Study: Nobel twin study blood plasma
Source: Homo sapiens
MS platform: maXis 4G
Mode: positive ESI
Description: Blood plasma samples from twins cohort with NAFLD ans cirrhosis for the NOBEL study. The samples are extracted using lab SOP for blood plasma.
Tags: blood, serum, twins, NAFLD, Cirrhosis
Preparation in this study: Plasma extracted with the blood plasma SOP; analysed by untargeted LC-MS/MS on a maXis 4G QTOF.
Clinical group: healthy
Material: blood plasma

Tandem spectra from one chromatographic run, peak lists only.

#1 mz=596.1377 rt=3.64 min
m/z | I
86.097 | 14
113.069 | 18
121.029 | 50
136.038 | 16
155.078 | 15
159.072 | 18
230.081 | 26
254.072 | 14
286.053 | 49
287.058 | 19
316.122 | 28
365.131 | 14
372.090 | 28
373.093 | 16
404.163 | 18
420.094 | 20
421.150 | 15
428.968 | 14
439.469 | 16
488.092 | 16
525.988 | 14
596.140 | 100

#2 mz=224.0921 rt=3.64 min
m/z | I
84.081 | 9
102.064 | 11
108.093 | 9
113.964 | 9
126.044 | 10
128.024 | 13
133.099 | 12
139.961 | 9
140.037 | 13
145.049 | 9
149.024 | 10
159.063 | 10
159.974 | 11
160.035 | 9
161.098 | 9
164.068 | 9
193.069 | 14
195.045 | 14
197.015 | 16
197.118 | 9
203.178 | 11
224.094 | 100

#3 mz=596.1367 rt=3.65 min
m/z | I
120.010 | 27
121.028 | 54
129.107 | 46
198.976 | 29
229.079 | 46
286.051 | 100
287.046 | 28
287.267 | 34
298.197 | 29
299.073 | 35
305.974 | 33
313.154 | 31
316.127 | 32
372.097 | 28
379.112 | 27
387.019 | 26
418.766 | 35
443.147 | 28
467.264 | 35
470.003 | 26
533.111 | 29
576.381 | 28

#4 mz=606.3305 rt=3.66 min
m/z | I
86.095 | 12
110.072 | 5
130.063 | 9
157.108 | 5
173.132 | 5
245.186 | 9
270.193 | 5
369.183 | 4
369.217 | 4
396.201 | 5
407.249 | 15
408.235 | 5
427.737 | 4
475.224 | 5
484.243 | 5
484.745 | 11
495.022 | 4
517.739 | 4
531.774 | 5
540.788 | 6
597.321 | 6
606.330 | 100

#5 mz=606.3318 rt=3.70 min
m/z | I
86.097 | 18
130.067 | 9
142.943 | 7
173.132 | 8
225.100 | 8
242.196 | 10
270.115 | 8
275.010 | 9
338.180 | 7
407.249 | 10
408.251 | 9
432.215 | 7
461.148 | 14
479.691 | 7
484.242 | 7
531.780 | 9
540.786 | 12
565.346 | 7
585.121 | 9
597.857 | 9
603.262 | 7
606.333 | 100

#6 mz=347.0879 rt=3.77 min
m/z | I
123.114 | 6
135.121 | 8
139.053 | 8
151.066 | 7
153.129 | 26
194.061 | 17
212.070 | 9
220.027 | 5
222.055 | 81
223.057 | 11
251.028 | 8
251.058 | 56
252.059 | 12
269.074 | 6
270.151 | 7
276.169 | 7
297.047 | 9
299.182 | 5
315.060 | 11
316.071 | 5
345.186 | 6
347.088 | 100

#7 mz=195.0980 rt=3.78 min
m/z | I
76.024 | 40
109.068 | 37
113.985 | 40
119.008 | 38
135.044 | 100
135.079 | 29
135.113 | 33
136.052 | 32
137.049 | 39
137.103 | 70
138.069 | 38
139.033 | 37
140.985 | 42
147.023 | 42
148.003 | 36
153.050 | 79
154.123 | 67
155.186 | 25
171.071 | 48
173.000 | 58
190.043 | 50

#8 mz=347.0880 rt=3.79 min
m/z | I
145.093 | 11
153.129 | 21
157.081 | 10
159.026 | 11
166.064 | 16
167.050 | 19
186.962 | 10
194.058 | 17
209.096 | 9
212.072 | 16
222.054 | 75
223.060 | 35
238.049 | 18
240.833 | 11
251.060 | 77
253.141 | 10
280.111 | 11
297.046 | 19
310.170 | 10
315.059 | 27
328.653 | 11
347.089 | 100

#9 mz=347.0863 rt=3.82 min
m/z | I
81.067 | 10
91.053 | 10
141.012 | 11
194.061 | 23
216.123 | 13
221.088 | 17
222.056 | 100
223.055 | 17
228.063 | 11
231.142 | 12
251.059 | 93
255.089 | 12
269.069 | 13
276.834 | 13
287.065 | 12
297.056 | 29
300.049 | 11
305.042 | 11
315.068 | 21
329.082 | 34
345.180 | 12
347.088 | 90

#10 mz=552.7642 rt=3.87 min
m/z | I
86.097 | 100
132.104 | 44
133.969 | 9
152.081 | 22
169.129 | 8
192.066 | 14
200.053 | 8
245.188 | 12
249.185 | 8
312.929 | 9
320.003 | 9
320.151 | 20
327.049 | 10
354.938 | 8
406.450 | 11
421.671 | 14
431.162 | 8
461.009 | 8
469.709 | 9
507.506 | 14
527.210 | 15
543.770 | 8

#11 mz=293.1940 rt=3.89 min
m/z | I
99.107 | 10
108.970 | 12
156.143 | 16
175.038 | 10
177.090 | 10
193.125 | 9
194.086 | 34
202.114 | 16
211.128 | 100
212.096 | 63
212.141 | 10
220.137 | 68
222.129 | 11
230.109 | 73
232.981 | 11
239.111 | 22
248.119 | 80
257.113 | 16
266.192 | 12
275.173 | 11
280.189 | 17
293.191 | 10

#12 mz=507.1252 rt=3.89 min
m/z | I
86.100 | 2
121.027 | 2
148.011 | 2
169.019 | 3
182.063 | 2
189.056 | 4
213.103 | 2
226.085 | 6
238.071 | 2
240.059 | 2
243.084 | 2
253.074 | 5
254.081 | 12
255.078 | 2
270.077 | 9
280.139 | 2
323.139 | 2
331.092 | 100
332.098 | 19
333.099 | 4
443.144 | 5
507.127 | 2

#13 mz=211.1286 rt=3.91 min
m/z | I
96.936 | 14
105.015 | 30
105.034 | 62
124.951 | 16
144.106 | 14
149.062 | 81
150.134 | 16
153.093 | 14
155.006 | 15
156.141 | 71
183.159 | 14
189.082 | 22
190.090 | 17
193.103 | 23
193.120 | 16
194.084 | 35
195.119 | 14
195.144 | 19
202.129 | 58
206.864 | 18
207.130 | 30
211.128 | 100

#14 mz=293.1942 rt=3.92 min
m/z | I
102.091 | 12
156.140 | 39
157.054 | 10
161.001 | 9
171.068 | 11
189.079 | 14
194.087 | 22
202.126 | 20
207.092 | 11
211.128 | 100
212.096 | 87
213.097 | 10
216.126 | 13
220.134 | 80
230.105 | 85
231.109 | 11
248.117 | 43
249.121 | 9
257.117 | 20
271.132 | 8
280.192 | 11
293.196 | 17

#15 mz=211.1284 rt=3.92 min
m/z | I
85.061 | 5
105.033 | 61
111.082 | 9
123.079 | 6
132.926 | 8
137.018 | 8
144.002 | 7
149.060 | 100
150.057 | 6
158.057 | 6
162.006 | 11
164.978 | 7
168.064 | 10
182.046 | 6
188.073 | 7
189.078 | 5
190.062 | 9
194.085 | 10
201.110 | 6
203.066 | 6
207.128 | 11
211.131 | 76

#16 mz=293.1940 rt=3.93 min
m/z | I
85.065 | 7
124.120 | 6
153.058 | 11
156.137 | 17
157.055 | 14
171.068 | 8
175.114 | 8
189.081 | 7
193.120 | 14
194.083 | 15
202.128 | 15
211.128 | 100
212.095 | 50
220.133 | 90
230.107 | 69
231.106 | 9
248.118 | 20
257.119 | 20
266.189 | 7
279.689 | 55
280.190 | 20
293.194 | 9

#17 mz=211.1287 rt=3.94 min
m/z | I
77.039 | 3
105.034 | 21
109.068 | 3
116.966 | 3
129.928 | 3
133.969 | 3
137.097 | 3
147.026 | 3
149.060 | 100
150.067 | 3
151.066 | 4
151.115 | 3
156.136 | 3
162.009 | 5
171.071 | 3
175.115 | 4
189.109 | 4
192.074 | 3
197.821 | 4
202.129 | 4
206.034 | 3
211.132 | 17

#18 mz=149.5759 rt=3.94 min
m/z | I
97.991 | 15
105.032 | 34
115.959 | 13
119.018 | 19
132.005 | 14
135.004 | 14
136.071 | 44
145.076 | 100
147.060 | 26

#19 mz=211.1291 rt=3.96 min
m/z | I
88.020 | 7
95.048 | 5
99.003 | 5
105.034 | 48
106.038 | 4
113.073 | 5
123.042 | 4
128.014 | 4
135.049 | 8
149.060 | 100
150.062 | 14
175.069 | 7
181.043 | 5
181.063 | 5
181.085 | 5
185.049 | 5
188.028 | 5
193.127 | 7
194.040 | 5
201.102 | 7
208.105 | 9
211.129 | 4

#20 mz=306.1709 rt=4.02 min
m/z | I
85.027 | 49
115.054 | 6
145.064 | 9
153.054 | 6
163.010 | 6
163.078 | 6
187.097 | 5
191.977 | 6
192.020 | 5
196.930 | 5
199.165 | 5
201.873 | 7
209.050 | 9
211.999 | 6
231.175 | 8
243.054 | 6
246.118 | 8
247.091 | 24
269.098 | 6
272.146 | 7
302.192 | 5
306.169 | 100

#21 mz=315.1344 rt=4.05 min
m/z | I
149.024 | 8
157.068 | 7
164.972 | 12
165.065 | 11
169.016 | 9
176.011 | 7
184.083 | 7
197.105 | 22
203.018 | 8
206.027 | 7
208.063 | 15
211.122 | 10
223.086 | 27
247.087 | 8
251.084 | 13
273.032 | 9
283.110 | 100
284.108 | 13
297.087 | 8
301.117 | 9
313.162 | 9
315.137 | 81

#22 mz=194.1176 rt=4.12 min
m/z | I
82.065 | 11
93.021 | 11
108.095 | 13
110.970 | 8
135.028 | 9
135.047 | 18
137.102 | 11
138.063 | 11
142.015 | 8
147.121 | 8
150.075 | 13
152.978 | 10
165.088 | 15
175.078 | 8
176.057 | 6
177.057 | 12
181.005 | 12
194.120 | 100

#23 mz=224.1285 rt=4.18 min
m/z | I
103.062 | 4
120.996 | 3
126.950 | 2
134.095 | 2
137.098 | 2
142.918 | 2
149.023 | 11
149.094 | 3
150.091 | 5
151.079 | 2
152.075 | 2
152.102 | 2
162.028 | 3
167.038 | 2
174.811 | 2
179.067 | 3
195.088 | 5
199.066 | 2
204.061 | 2
207.037 | 2
209.105 | 5
224.131 | 100

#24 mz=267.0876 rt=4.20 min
m/z | I
132.100 | 6
140.054 | 7
141.067 | 5
150.047 | 5
163.117 | 5
165.117 | 6
169.064 | 6
177.057 | 7
178.064 | 6
179.070 | 9
187.148 | 5
189.087 | 5
193.076 | 9
202.108 | 5
205.015 | 6
206.062 | 100
207.066 | 6
208.059 | 5
225.077 | 5
249.074 | 14
249.111 | 5
267.089 | 27

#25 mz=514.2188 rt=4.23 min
m/z | I
120.079 | 33
129.067 | 55
156.084 | 21
162.091 | 100
163.090 | 24
182.048 | 18
188.071 | 94
198.093 | 28
205.098 | 39
207.075 | 19
240.060 | 20
264.120 | 26
319.165 | 19
352.171 | 32
394.177 | 84
395.172 | 30
403.119 | 20
411.108 | 20
456.025 | 20
478.198 | 32
512.207 | 24
514.223 | 63

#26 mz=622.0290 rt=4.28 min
m/z | I
225.931 | 2
229.925 | 3
245.938 | 2
247.932 | 2
248.921 | 2
254.924 | 2
267.944 | 5
269.939 | 3
274.931 | 3
287.948 | 2
288.927 | 2
289.940 | 3
290.926 | 2
331.953 | 5
393.964 | 2
455.980 | 2
475.999 | 2
477.988 | 5
540.007 | 10
541.009 | 2
558.014 | 4
622.030 | 100

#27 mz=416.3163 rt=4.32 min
m/z | I
101.028 | 4
135.049 | 4
140.084 | 4
179.112 | 4
181.086 | 6
191.080 | 4
209.153 | 4
211.088 | 5
213.110 | 4
223.095 | 9
238.123 | 4
271.144 | 6
273.005 | 4
299.139 | 74
300.092 | 4
300.141 | 22
340.106 | 4
342.294 | 4
355.096 | 8
359.250 | 4
366.149 | 5
416.317 | 100

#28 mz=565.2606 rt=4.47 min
m/z | I
165.162 | 15
166.065 | 16
177.114 | 17
199.153 | 22
200.146 | 18
213.086 | 18
229.112 | 15
231.010 | 16
237.103 | 21
283.240 | 15
286.980 | 15
312.988 | 15
313.157 | 16
326.193 | 16
392.256 | 18
409.030 | 18
422.253 | 17
455.273 | 17
476.283 | 18
494.083 | 19
527.224 | 36
565.258 | 100

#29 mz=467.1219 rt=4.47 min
m/z | I
149.026 | 15
167.095 | 13
178.076 | 16
180.083 | 24
203.071 | 41
204.073 | 16
205.088 | 13
206.082 | 20
207.092 | 100
235.097 | 63
274.157 | 12
288.160 | 63
289.168 | 15
289.215 | 13
292.190 | 27
293.982 | 13
294.010 | 31
313.185 | 12
397.012 | 15
406.202 | 14
445.100 | 13
464.193 | 30

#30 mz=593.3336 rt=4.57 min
m/z | I
124.987 | 15
161.015 | 7
212.130 | 7
225.139 | 8
234.931 | 7
283.147 | 8
285.161 | 11
335.066 | 9
343.166 | 52
344.174 | 73
345.126 | 9
345.178 | 15
373.023 | 10
391.032 | 8
409.030 | 14
454.454 | 8
468.254 | 22
469.253 | 9
567.067 | 9
574.537 | 8
591.316 | 24
593.331 | 100

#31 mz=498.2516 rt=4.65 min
m/z | I
110.073 | 24
142.936 | 19
157.124 | 18
184.078 | 24
225.079 | 18
228.092 | 23
230.034 | 17
250.117 | 20
267.928 | 18
285.125 | 46
303.129 | 29
304.142 | 34
310.960 | 18
354.279 | 100
357.214 | 21
372.292 | 70
382.149 | 17
400.305 | 25
450.224 | 20
452.243 | 65
453.267 | 23
498.249 | 83

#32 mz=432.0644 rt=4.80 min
m/z | I
104.885 | 4
125.100 | 4
139.077 | 3
175.146 | 4
177.120 | 3
182.128 | 3
197.126 | 3
216.031 | 100
217.038 | 15
218.034 | 4
223.085 | 3
239.023 | 14
241.020 | 3
299.140 | 3
321.254 | 4
334.874 | 3
355.279 | 3
368.679 | 3
395.175 | 4
397.182 | 3
407.200 | 4
412.284 | 9

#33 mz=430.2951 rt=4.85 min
m/z | I
76.042 | 45
119.084 | 21
133.100 | 47
135.114 | 26
159.115 | 27
161.134 | 30
171.114 | 19
173.135 | 19
197.132 | 27
213.164 | 18
216.029 | 100
218.042 | 21
225.167 | 22
245.192 | 22
304.185 | 26
320.248 | 28
337.254 | 56
338.257 | 19
412.286 | 41
413.285 | 19
428.219 | 18
430.291 | 81

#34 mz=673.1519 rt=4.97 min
m/z | I
121.030 | 10
138.995 | 33
140.992 | 13
204.090 | 10
233.037 | 100
234.043 | 14
235.035 | 27
248.092 | 10
273.067 | 81
274.069 | 15
275.066 | 12
319.076 | 13
321.071 | 10
433.103 | 17
434.105 | 10
435.100 | 13
479.111 | 90
480.112 | 27
481.112 | 31
497.121 | 93
498.125 | 19
499.119 | 37

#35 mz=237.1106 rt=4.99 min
m/z | I
79.054 | 10
103.076 | 10
105.036 | 11
106.036 | 10
123.079 | 10
125.033 | 10
130.063 | 10
131.084 | 19
134.047 | 12
136.961 | 10
141.053 | 11
145.087 | 18
164.121 | 13
168.052 | 12
175.066 | 12
176.129 | 10
187.036 | 12
209.081 | 12
217.060 | 18
219.121 | 10
221.076 | 16
237.107 | 100

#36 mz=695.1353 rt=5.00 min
m/z | I
163.111 | 20
183.149 | 22
204.942 | 25
210.046 | 20
214.082 | 18
215.010 | 19
288.082 | 19
313.076 | 19
320.072 | 35
363.152 | 17
379.206 | 18
429.222 | 19
480.260 | 21
481.107 | 24
487.049 | 18
499.116 | 26
501.105 | 18
502.708 | 17
508.771 | 21
520.111 | 34
657.060 | 21
695.138 | 100

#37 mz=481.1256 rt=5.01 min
m/z | I
141.020 | 2
152.063 | 3
153.067 | 3
181.065 | 10
182.074 | 26
183.076 | 4
184.076 | 4
215.062 | 2
216.998 | 2
217.043 | 100
218.046 | 11
219.042 | 23
221.046 | 2
224.092 | 2
251.026 | 2
261.108 | 3
271.199 | 3
302.154 | 2
306.212 | 2
307.197 | 2
479.118 | 4
481.126 | 9

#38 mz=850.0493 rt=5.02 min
m/z | I
136.076 | 6
219.078 | 6
239.147 | 7
245.932 | 12
247.048 | 6
250.131 | 6
268.142 | 6
278.921 | 6
283.153 | 6
348.968 | 7
355.946 | 6
420.260 | 6
473.228 | 7
675.963 | 7
696.203 | 6
744.411 | 7
777.605 | 6
788.221 | 8
808.003 | 100
809.003 | 33
828.204 | 7
850.041 | 11

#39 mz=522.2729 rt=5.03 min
m/z | I
109.101 | 2
123.122 | 2
147.120 | 2
159.031 | 4
224.236 | 16
225.236 | 2
230.027 | 2
261.114 | 2
265.205 | 4
282.227 | 7
287.078 | 2
311.199 | 2
328.231 | 100
329.195 | 2
329.231 | 26
330.227 | 3
346.245 | 3
422.062 | 2
485.234 | 2
498.486 | 2
520.254 | 2
522.273 | 5

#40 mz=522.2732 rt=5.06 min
m/z | I
113.064 | 9
133.100 | 11
135.079 | 16
135.115 | 9
217.043 | 24
219.040 | 10
224.235 | 26
261.107 | 17
327.171 | 8
328.230 | 100
329.229 | 24
330.228 | 10
339.106 | 13
343.074 | 13
345.073 | 16
369.220 | 13
443.158 | 13
451.497 | 8
473.077 | 8
481.090 | 10
498.485 | 20
519.104 | 17

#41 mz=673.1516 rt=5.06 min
m/z | I
115.038 | 4
121.029 | 6
133.050 | 8
135.079 | 5
138.994 | 42
140.992 | 12
161.046 | 5
233.037 | 32
234.035 | 6
235.033 | 12
273.068 | 88
274.073 | 11
275.066 | 27
276.065 | 4
479.109 | 51
480.118 | 13
481.109 | 26
482.118 | 4
497.123 | 100
498.127 | 35
499.117 | 28
500.124 | 6

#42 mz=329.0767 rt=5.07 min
m/z | I
141.066 | 5
148.079 | 3
151.073 | 3
160.046 | 4
184.076 | 5
195.062 | 4
196.073 | 4
211.065 | 6
212.071 | 7
225.074 | 7
239.051 | 6
240.066 | 8
251.059 | 24
252.066 | 19
253.060 | 7
254.069 | 3
257.104 | 5
268.060 | 37
283.085 | 6
285.116 | 4
287.127 | 10
329.078 | 100

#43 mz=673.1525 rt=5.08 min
m/z | I
113.022 | 8
121.028 | 6
125.025 | 6
138.994 | 31
140.994 | 11
162.066 | 5
229.072 | 5
233.037 | 30
234.037 | 6
235.038 | 8
247.086 | 6
273.069 | 100
274.070 | 26
275.065 | 50
302.068 | 7
479.116 | 62
480.111 | 10
481.106 | 20
482.111 | 9
497.124 | 71
498.127 | 25
499.121 | 35

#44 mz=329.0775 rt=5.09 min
m/z | I
138.058 | 4
139.072 | 11
139.113 | 5
153.087 | 5
154.064 | 7
168.045 | 7
169.076 | 5
182.083 | 5
196.061 | 7
200.067 | 4
211.061 | 11
222.058 | 9
224.072 | 5
239.057 | 4
240.066 | 14
251.057 | 20
252.071 | 10
253.061 | 17
268.059 | 45
276.092 | 5
283.086 | 8
329.079 | 100

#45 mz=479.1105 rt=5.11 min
m/z | I
123.043 | 2
151.074 | 3
181.064 | 13
182.072 | 17
217.042 | 100
218.047 | 10
219.037 | 21
233.068 | 2
261.834 | 2
268.237 | 2
283.231 | 3
286.071 | 3
306.207 | 19
307.210 | 4
341.061 | 2
345.197 | 2
346.148 | 2
391.739 | 2
399.303 | 2
466.108 | 2
476.273 | 2
479.111 | 7

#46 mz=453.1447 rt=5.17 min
m/z | I
166.061 | 30
178.080 | 28
180.085 | 45
181.086 | 27
184.073 | 31
189.900 | 15
190.061 | 26
192.071 | 36
194.082 | 18
199.097 | 15
203.111 | 18
207.091 | 100
219.042 | 22
235.094 | 61
253.196 | 31
266.968 | 18
295.190 | 26
298.267 | 16
306.196 | 22
435.127 | 20
437.124 | 17
451.191 | 30

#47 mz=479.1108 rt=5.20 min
m/z | I
95.086 | 2
109.028 | 2
141.017 | 1
144.063 | 1
148.076 | 2
152.060 | 1
153.068 | 3
154.078 | 1
181.065 | 13
182.072 | 22
183.075 | 4
199.031 | 1
217.042 | 100
218.045 | 15
219.040 | 24
220.043 | 2
286.069 | 1
300.162 | 2
316.137 | 1
333.144 | 1
479.113 | 10

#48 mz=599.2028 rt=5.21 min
m/z | I
171.067 | 26
178.080 | 19
179.087 | 22
180.080 | 37
190.065 | 29
191.073 | 23
192.082 | 98
193.084 | 34
207.089 | 41
208.095 | 26
262.107 | 17
299.139 | 92
365.111 | 24
377.147 | 32
380.154 | 32
383.126 | 57
405.151 | 22
479.131 | 19
553.185 | 51
555.215 | 38
584.252 | 18
599.208 | 100

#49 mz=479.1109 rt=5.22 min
m/z | I
81.072 | 4
112.075 | 9
153.071 | 6
169.066 | 4
181.064 | 15
182.073 | 32
187.077 | 8
200.942 | 4
215.073 | 10
216.079 | 6
217.041 | 100
218.046 | 16
219.038 | 44
253.141 | 4
255.210 | 4
286.069 | 5
300.161 | 44
301.163 | 25
362.159 | 4
402.351 | 6
476.571 | 6
479.114 | 24

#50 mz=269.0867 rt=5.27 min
m/z | I
101.062 | 10
133.032 | 10
137.096 | 26
138.098 | 13
139.082 | 10
149.066 | 16
153.051 | 15
171.116 | 11
181.054 | 13
181.087 | 100
182.087 | 13
197.119 | 60
199.065 | 19
208.049 | 15
209.072 | 18
217.067 | 12
223.096 | 25
231.097 | 13
238.095 | 10
239.080 | 26
253.077 | 28
269.087 | 14

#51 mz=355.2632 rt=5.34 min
m/z | I
81.071 | 40
93.068 | 25
123.120 | 21
141.066 | 16
145.097 | 20
147.119 | 24
159.117 | 27
167.107 | 18
184.075 | 19
189.163 | 29
200.037 | 16
205.123 | 17
227.186 | 18
229.135 | 17
235.174 | 19
255.018 | 17
261.148 | 18
261.190 | 16
285.126 | 22
286.970 | 17
320.190 | 22
355.268 | 100

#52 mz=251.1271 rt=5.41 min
m/z | I
81.074 | 4
83.085 | 6
118.964 | 4
121.027 | 6
123.022 | 5
123.084 | 5
135.066 | 3
136.048 | 3
137.068 | 4
139.038 | 13
144.959 | 6
148.119 | 5
153.054 | 14
185.038 | 5
194.074 | 5
209.117 | 100
210.119 | 17
223.139 | 5
229.050 | 6
248.971 | 4
251.127 | 18

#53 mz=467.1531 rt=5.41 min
m/z | I
97.031 | 12
108.088 | 15
109.030 | 14
185.160 | 13
231.096 | 15
283.122 | 13
284.898 | 15
288.088 | 13
291.087 | 26
291.118 | 100
291.242 | 20
292.129 | 40
332.112 | 12
333.147 | 15
343.134 | 20
346.158 | 12
404.135 | 15
406.180 | 22
408.187 | 18
429.095 | 12
445.133 | 13
467.152 | 77

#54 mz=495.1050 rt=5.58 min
m/z | I
85.027 | 6
97.027 | 7
121.028 | 29
138.993 | 48
140.996 | 10
150.055 | 7
159.029 | 7
179.108 | 8
233.036 | 79
234.041 | 21
235.032 | 27
248.915 | 6
265.249 | 7
273.070 | 26
275.071 | 10
319.076 | 100
320.079 | 17
321.074 | 19
323.019 | 6
464.243 | 7
477.099 | 19
479.092 | 17

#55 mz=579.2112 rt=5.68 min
m/z | I
104.105 | 6
214.167 | 4
239.092 | 10
257.110 | 4
359.208 | 4
367.150 | 5
385.171 | 34
386.173 | 11
388.147 | 8
389.160 | 4
403.180 | 100
404.179 | 21
405.165 | 5
421.193 | 31
422.194 | 9
445.182 | 5
459.166 | 10
477.181 | 6
519.139 | 5
558.317 | 6
561.203 | 9
579.215 | 29

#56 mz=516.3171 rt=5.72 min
m/z | I
81.070 | 4
107.087 | 3
109.099 | 5
121.102 | 6
127.112 | 5
135.120 | 4
140.995 | 4
145.099 | 4
147.117 | 5
149.136 | 3
184.073 | 7
185.076 | 4
203.181 | 5
271.241 | 5
273.072 | 6
306.246 | 3
322.274 | 16
323.277 | 7
340.286 | 100
341.289 | 32
342.292 | 4
461.082 | 3

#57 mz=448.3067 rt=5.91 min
m/z | I
97.067 | 17
133.101 | 26
141.024 | 23
145.100 | 33
153.092 | 17
159.118 | 16
174.126 | 18
220.937 | 18
227.175 | 35
229.136 | 23
244.122 | 23
275.237 | 28
309.250 | 29
310.259 | 27
355.271 | 53
356.270 | 45
357.168 | 16
373.194 | 26
409.034 | 27
430.296 | 18
431.297 | 29
448.302 | 100

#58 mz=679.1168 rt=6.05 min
m/z | I
124.992 | 38
161.012 | 17
182.070 | 21
217.042 | 50
219.038 | 21
272.998 | 26
341.025 | 54
359.037 | 100
360.046 | 31
361.038 | 26
375.011 | 22
377.047 | 98
395.061 | 25
445.070 | 42
463.087 | 57
464.085 | 19
575.071 | 72
577.068 | 49
593.075 | 22
595.079 | 20
661.104 | 49
663.102 | 35

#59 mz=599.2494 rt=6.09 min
m/z | I
82.071 | 12
113.095 | 11
123.115 | 11
164.066 | 14
254.058 | 10
262.128 | 11
283.109 | 15
297.127 | 11
299.141 | 54
300.139 | 14
324.819 | 12
344.204 | 11
369.324 | 20
377.152 | 11
381.281 | 14
416.434 | 12
524.234 | 13
526.234 | 16
557.301 | 14
574.067 | 14
581.235 | 12
599.247 | 100

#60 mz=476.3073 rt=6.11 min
m/z | I
76.038 | 9
111.083 | 5
135.116 | 5
140.046 | 5
155.151 | 5
159.023 | 5
159.111 | 5
163.151 | 5
196.071 | 5
240.266 | 19
280.267 | 5
281.199 | 5
282.280 | 100
283.282 | 14
292.201 | 7
303.183 | 5
347.236 | 7
367.103 | 6
440.284 | 7
458.296 | 9
459.287 | 5
474.295 | 6

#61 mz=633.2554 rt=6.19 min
m/z | I
84.081 | 9
89.058 | 6
101.086 | 6
162.055 | 6
175.123 | 8
184.071 | 6
188.137 | 6
211.125 | 6
215.117 | 6
225.103 | 12
235.175 | 6
240.121 | 6
257.123 | 8
291.133 | 7
299.144 | 40
399.155 | 11
427.159 | 16
460.329 | 13
479.102 | 6
512.289 | 6
626.803 | 6
633.254 | 100

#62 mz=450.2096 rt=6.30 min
m/z | I
85.063 | 3
105.031 | 3
128.059 | 3
129.073 | 3
153.069 | 3
161.135 | 4
180.082 | 3
188.143 | 11
190.068 | 4
206.087 | 5
207.100 | 4
209.119 | 4
235.100 | 13
270.150 | 5
273.254 | 6
291.270 | 3
324.093 | 3
330.168 | 6
390.192 | 12
396.844 | 3
436.104 | 3
450.212 | 100

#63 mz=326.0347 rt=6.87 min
m/z | I
123.119 | 3
139.058 | 1
144.000 | 1
167.071 | 2
194.057 | 1
195.066 | 2
203.043 | 2
230.037 | 100
231.045 | 68
232.036 | 23
233.041 | 11
238.041 | 1
258.029 | 2
266.016 | 39
267.017 | 3
268.014 | 10
279.270 | 1
294.009 | 21
295.012 | 3
296.007 | 7
326.035 | 11
